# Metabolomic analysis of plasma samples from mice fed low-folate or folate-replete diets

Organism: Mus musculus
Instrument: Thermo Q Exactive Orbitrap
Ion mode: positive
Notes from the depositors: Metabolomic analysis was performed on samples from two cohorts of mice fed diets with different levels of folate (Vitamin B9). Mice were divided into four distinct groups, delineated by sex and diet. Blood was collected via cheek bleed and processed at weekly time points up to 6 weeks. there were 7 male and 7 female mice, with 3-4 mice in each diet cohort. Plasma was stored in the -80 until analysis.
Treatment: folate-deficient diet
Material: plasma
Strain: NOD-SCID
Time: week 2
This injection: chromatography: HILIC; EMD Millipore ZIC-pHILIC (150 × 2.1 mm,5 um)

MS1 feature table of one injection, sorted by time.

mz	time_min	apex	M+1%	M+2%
118.079	12.86	7.7e4	-	-
372.216	12.89	3.3e5	-	-
144.102	12.91	2.0e5	-	-
110.071	12.91	1.6e5	-	-
149.060	12.91	9.8e4	-	-
208.191	12.91	9.7e4	-	-
125.107	12.91	8.5e4	-	-
237.911	12.91	7.9e4	-	-
84.081	12.93	1.3e5	-	-
405.199	12.95	1.6e5	-	-
219.195	12.95	7.8e4	-	-
163.075	12.95	7.5e4	-	-
235.080	12.97	2.0e5	-	-
162.076	12.97	7.2e4	-	-
175.119	12.99	1.1e5	-	-
236.073	13.01	1.3e5	-	-
853.620	13.01	1.1e5	-	-
142.948	13.03	1.6e5	-	-
910.193	13.03	1.1e5	-	-
304.899	13.03	8.3e4	-	-
776.597	13.03	7.3e4	-	-
250.051	13.06	5.4e5	-	-
261.121	13.06	8.0e4	-	-
220.925	13.08	1.5e5	-	-
160.108	13.08	1.0e5	-	-
735.750	13.08	9.5e4	-	-
212.178	13.08	8.5e4	-	-
832.583	13.10	7.4e4	-	-
396.915	13.12	1.2e5	-	-
803.230	13.12	9.7e4	-	-
193.095	13.14	7.3e4	-	-
144.927	13.16	1.2e5	-	-
128.953	13.20	4.7e5	-	-
192.131	13.20	7.4e4	-	-
164.067	13.30	1.2e5	-	-
308.091	13.42	1.8e5	-	-
147.065	13.44	1.1e5	-	-
225.052	13.44	7.4e4	-	-
402.164	13.48	1.4e5	-	-
246.181	13.48	1.3e5	-	-
